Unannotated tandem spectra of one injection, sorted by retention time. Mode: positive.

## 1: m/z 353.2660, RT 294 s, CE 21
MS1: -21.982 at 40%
[60.0377:5];[80.9479:12];[90.9311:4];[125.0217:5];[203.0854:29];[255.2888:5];[353.2663:100]

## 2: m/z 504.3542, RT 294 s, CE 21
[55.0505:18];[102.1277:100];[120.1471:16];[242.0317:19];[285.1139:18];[300.0599:19];[363.2892:72];[445.2704:28]

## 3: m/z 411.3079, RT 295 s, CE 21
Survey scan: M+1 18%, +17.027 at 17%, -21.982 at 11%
[65.0153:1];[132.1394:1];[138.9714:1];[174.1741:1];[203.0864:6];[260.0653:1];[300.3666:1];[411.3080:100]

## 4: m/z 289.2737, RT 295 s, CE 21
[55.9875:23];[87.9541:22];[88.1121:63];[90.9767:63];[158.9641:100];[220.9344:59];[268.0975:30]

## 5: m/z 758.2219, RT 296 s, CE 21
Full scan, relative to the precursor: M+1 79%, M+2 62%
[149.0448:10];[158.9632:3];[184.0733:4];[221.0845:5];[239.0950:6];[281.0504:13];[299.0616:28];[341.0175:7];[355.0696:14];[359.0282:14];[415.0363:20];[429.0893:9];[503.1069:10];[758.2209:100]

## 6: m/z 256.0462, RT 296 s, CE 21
[194.0093:70];[256.0462:100]

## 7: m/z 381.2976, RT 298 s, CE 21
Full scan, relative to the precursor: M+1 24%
[203.0853:6];[230.0662:1];[259.0670:1];[338.1514:1];[381.2976:100]

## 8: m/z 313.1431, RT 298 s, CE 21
[71.0855:20];[73.0466:26];[74.0463:14];[147.8285:14];[149.8302:14];[149.8716:12];[225.0423:42];[227.0391:33];[243.0344:29];[281.0507:44];[297.0451:14];[299.0623:100];[309.2945:12]

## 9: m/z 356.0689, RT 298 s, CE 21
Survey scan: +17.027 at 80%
[68.9996:5];[73.0468:8];[90.9764:6];[91.0575:6];[122.0605:5];[134.1024:5];[158.9642:12];[164.1871:5];[182.8503:5];[285.0105:5];[286.0104:15];[321.0146:5];[345.2129:5];[356.0706:100]

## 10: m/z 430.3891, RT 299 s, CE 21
[75.0650:7];[86.0537:7];[98.9842:10];[113.0915:6];[158.9640:38];[179.2078:6];[183.7980:6];[208.9542:7];[311.2942:53];[430.3890:100]

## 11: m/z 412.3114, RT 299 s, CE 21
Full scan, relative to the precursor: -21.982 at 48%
[53.9458:3];[91.0236:3];[189.0159:8];[203.0861:20];[203.8301:3];[301.1411:15];[343.0025:4];[376.3190:9];[412.3116:100]

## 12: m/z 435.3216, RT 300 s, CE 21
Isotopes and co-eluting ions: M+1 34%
[58.9803:78];[104.9188:93];[128.8786:100];[193.2253:86]

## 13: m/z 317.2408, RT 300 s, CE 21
[68.8806:26];[94.9380:24];[102.1279:100];[211.2583:25];[294.8723:23]

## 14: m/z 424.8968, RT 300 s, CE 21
[61.9822:20];[158.9642:83];[203.0850:100];[239.1483:31];[365.1931:24];[424.8960:67]

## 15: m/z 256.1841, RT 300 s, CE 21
[256.0462:1];[256.1843:5];[256.2632:100]

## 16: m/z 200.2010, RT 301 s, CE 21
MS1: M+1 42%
[50.9675:1];[74.0964:1];[140.1433:34];[163.9762:1];[200.2009:100]

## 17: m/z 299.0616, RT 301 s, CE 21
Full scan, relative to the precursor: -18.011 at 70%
[177.8373:14];[192.0967:16];[281.0510:48];[283.0491:22];[299.0617:100]

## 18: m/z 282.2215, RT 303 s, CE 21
[203.0849:13];[282.2216:100]

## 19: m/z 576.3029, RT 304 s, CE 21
[102.1277:42];[119.8920:2];[150.0932:2];[167.9795:3];[184.0734:3];[185.9902:2];[245.9016:2];[345.2590:2];[515.2484:5];[524.4576:2];[576.3033:100]

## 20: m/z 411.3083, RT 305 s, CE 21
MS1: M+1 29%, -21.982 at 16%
[62.0322:2];[102.0346:2];[225.2004:2];[411.3078:100]

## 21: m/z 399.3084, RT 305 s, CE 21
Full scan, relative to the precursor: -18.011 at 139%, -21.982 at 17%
[80.9478:2];[141.8353:1];[165.1319:1];[226.1402:1];[399.3076:100]

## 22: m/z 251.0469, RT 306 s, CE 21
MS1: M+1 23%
[60.9090:2];[98.9841:3];[131.0245:2];[198.0596:2];[251.0467:100]

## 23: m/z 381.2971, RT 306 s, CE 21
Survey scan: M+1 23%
[53.8969:3];[66.0867:3];[124.9977:3];[264.7110:4];[381.2979:100]

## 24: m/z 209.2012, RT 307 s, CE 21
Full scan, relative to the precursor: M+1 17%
[75.9663:1];[115.8722:1];[135.0805:1];[149.0234:4];[167.0343:1];[191.1790:1];[209.2011:100]

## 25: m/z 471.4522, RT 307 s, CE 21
[88.1121:100];[89.9883:32];[119.0623:33];[161.8451:39];[165.1856:33];[177.9365:39];[202.0655:49];[205.8312:30];[339.3820:36];[364.2778:34];[369.3900:33];[471.4487:39]

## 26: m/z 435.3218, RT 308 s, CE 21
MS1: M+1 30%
[54.9217:93];[74.9901:84];[84.0807:88];[122.9074:97];[151.8101:80];[158.1795:90];[179.0648:97];[199.0244:100]

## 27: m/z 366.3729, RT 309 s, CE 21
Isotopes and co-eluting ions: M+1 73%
[59.9555:2];[146.8834:2];[198.9763:2];[203.0849:11];[265.3215:2];[284.2947:9];[290.0385:2];[366.3727:100]

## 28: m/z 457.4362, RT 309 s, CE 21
[61.0215:30];[74.0965:100];[148.0957:32];[289.9529:28];[412.7228:33];[455.4642:32];[457.4364:41]

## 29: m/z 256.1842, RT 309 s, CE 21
[256.0458:1];[256.1844:6];[256.2633:100]

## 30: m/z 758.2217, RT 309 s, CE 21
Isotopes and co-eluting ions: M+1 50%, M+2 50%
[149.0448:8];[184.0732:6];[221.0842:8];[239.0950:5];[281.0510:11];[295.1025:4];[299.0614:31];[341.0180:6];[355.0702:16];[359.0284:17];[415.0370:14];[429.0883:13];[503.1064:9];[758.2214:100]

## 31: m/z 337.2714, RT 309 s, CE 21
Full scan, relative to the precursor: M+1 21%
[82.0041:3];[99.9288:3];[118.8445:3];[233.8083:3];[337.2717:100]

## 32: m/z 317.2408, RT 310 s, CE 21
[102.1278:100];[148.1895:24];[149.0749:21];[150.9706:22];[288.0851:23]

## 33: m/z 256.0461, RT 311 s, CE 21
[88.0757:53];[194.0090:70];[256.0461:100]

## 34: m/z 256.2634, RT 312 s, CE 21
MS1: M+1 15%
[194.0098:1];[256.2633:100]

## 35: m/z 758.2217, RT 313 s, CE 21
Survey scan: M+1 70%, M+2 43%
[184.0730:100];[281.0508:16];[293.1054:14];[299.0606:16];[331.3398:14];[376.2093:13];[440.8723:15];[502.6953:15]

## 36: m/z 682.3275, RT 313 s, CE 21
[86.9719:18];[92.1174:17];[104.1070:57];[158.0262:17];[184.0737:35];[186.9677:19];[234.8893:17];[250.9974:18];[487.2809:100];[546.3529:92];[591.0928:20];[650.4435:28];[682.3223:65]

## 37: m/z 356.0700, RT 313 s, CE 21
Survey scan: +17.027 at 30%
[73.0469:12];[104.1179:4];[122.1265:4];[158.9641:8];[220.9346:5];[255.8983:5];[286.0108:11];[314.7315:5];[327.9157:5];[356.0702:100]

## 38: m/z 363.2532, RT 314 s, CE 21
[149.0237:26];[151.8271:9];[158.9640:100];[226.9520:13];[236.8338:10]

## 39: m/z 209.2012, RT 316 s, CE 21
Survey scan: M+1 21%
[135.0800:1];[149.0235:3];[167.0339:1];[202.0776:2];[209.2011:100]

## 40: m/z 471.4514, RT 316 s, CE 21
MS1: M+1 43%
[53.9534:14];[88.1122:57];[120.0696:16];[202.0776:100];[248.2543:16];[384.3458:20]

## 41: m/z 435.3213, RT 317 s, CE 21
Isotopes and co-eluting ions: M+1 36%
[52.9981:23];[63.9412:26];[128.8813:22];[149.1563:22];[202.0782:100];[202.0887:26];[364.8751:21]

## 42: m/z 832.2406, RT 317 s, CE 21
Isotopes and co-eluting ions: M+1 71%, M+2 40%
[149.0450:9];[158.0489:7];[202.0779:31];[221.0850:11];[239.0941:10];[281.0518:9];[290.8152:7];[299.0616:17];[341.0171:8];[355.0703:63];[415.0355:10];[597.5723:6];[832.2383:100]

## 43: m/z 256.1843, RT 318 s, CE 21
[194.0089:11];[256.1843:100]

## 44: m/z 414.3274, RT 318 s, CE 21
[80.9478:1];[301.1404:1];[302.1451:2];[414.3267:100]

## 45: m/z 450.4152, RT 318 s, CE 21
[60.0808:100];[149.0231:3];[391.2847:5];[450.4152:7]

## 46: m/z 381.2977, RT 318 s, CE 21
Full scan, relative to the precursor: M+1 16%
[86.0406:3];[185.9572:3];[205.1375:3];[323.3239:3];[381.2979:100]

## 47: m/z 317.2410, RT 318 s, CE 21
[51.9065:16];[102.1277:100];[285.2979:29];[297.9549:16]

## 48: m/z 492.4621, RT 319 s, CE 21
[85.1011:4];[102.1277:100];[158.9640:2];[492.4588:5]

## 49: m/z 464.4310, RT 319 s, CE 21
[57.0699:3];[74.0964:100];[464.4311:4]

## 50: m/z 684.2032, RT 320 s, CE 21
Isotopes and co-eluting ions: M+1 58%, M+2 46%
[73.0469:6];[221.0846:8];[225.0438:6];[239.0942:5];[281.0513:5];[341.0177:22];[355.0701:27];[359.0284:24];[429.0881:41];[510.9295:4];[569.4028:10];[608.3121:4];[624.7418:5];[684.2032:100]

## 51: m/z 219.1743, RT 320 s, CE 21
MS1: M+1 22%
[219.0472:2];[219.1181:2];[219.1382:12];[219.1743:100]

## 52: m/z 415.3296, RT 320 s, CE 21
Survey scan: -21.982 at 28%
[50.9662:1];[78.9293:1];[80.9478:2];[89.0594:1];[115.1349:1];[119.0855:2];[203.8822:1];[302.1443:1];[317.7725:1];[415.3296:100]

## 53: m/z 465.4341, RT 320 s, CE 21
[58.8891:2];[58.8909:2];[74.0964:100];[75.0998:16];[80.9483:3];[91.0169:3];[146.0993:3];[294.3164:4];[305.2848:3];[341.6964:3];[465.4337:8]

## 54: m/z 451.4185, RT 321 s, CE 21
[60.0808:100];[61.0842:11];[71.0854:2];[392.2884:5];[451.4174:10]

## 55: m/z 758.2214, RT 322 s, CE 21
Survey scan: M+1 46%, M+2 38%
[149.0449:9];[184.0733:8];[221.0846:10];[225.0432:4];[239.0946:4];[281.0516:16];[299.0615:30];[341.0177:5];[355.0701:16];[359.0276:15];[415.0366:13];[429.0889:14];[503.1059:12];[758.2219:100]

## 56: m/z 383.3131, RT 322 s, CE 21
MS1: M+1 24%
[73.0246:1];[114.8835:1];[203.0851:5];[353.2992:1];[383.3131:100]

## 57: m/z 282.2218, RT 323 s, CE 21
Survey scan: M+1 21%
[265.2522:3];[282.2217:100]

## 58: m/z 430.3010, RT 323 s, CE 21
[60.0809:14];[64.9775:13];[75.9939:13];[98.9844:14];[150.9906:11];[158.9641:90];[160.8659:12];[164.0622:12];[174.1229:13];[233.0353:11];[288.3323:10];[311.2952:24];[361.0245:12];[430.2998:100]

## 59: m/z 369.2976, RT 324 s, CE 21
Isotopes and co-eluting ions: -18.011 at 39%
[60.9305:1];[73.0096:1];[85.9803:1];[103.0864:1];[171.9088:2];[177.0538:1];[249.9026:1];[299.0602:2];[354.8803:1];[369.2976:100]

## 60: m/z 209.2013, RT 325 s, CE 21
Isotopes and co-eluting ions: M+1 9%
[149.0233:4];[167.0338:1];[209.2011:100]

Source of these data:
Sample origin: Homo sapiens; human cytomegalovirus
Mass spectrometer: Thermo Orbitrap Exploris 240
Study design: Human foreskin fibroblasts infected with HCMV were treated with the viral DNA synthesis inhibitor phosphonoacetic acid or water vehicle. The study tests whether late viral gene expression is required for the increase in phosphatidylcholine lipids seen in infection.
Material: cultured primary fibroblast cells
Strain: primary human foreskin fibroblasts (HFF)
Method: positive mode, reversed phase C18
Treatment: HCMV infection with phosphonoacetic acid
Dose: 100 ug/mL
Time: 72 hours post infection
Title: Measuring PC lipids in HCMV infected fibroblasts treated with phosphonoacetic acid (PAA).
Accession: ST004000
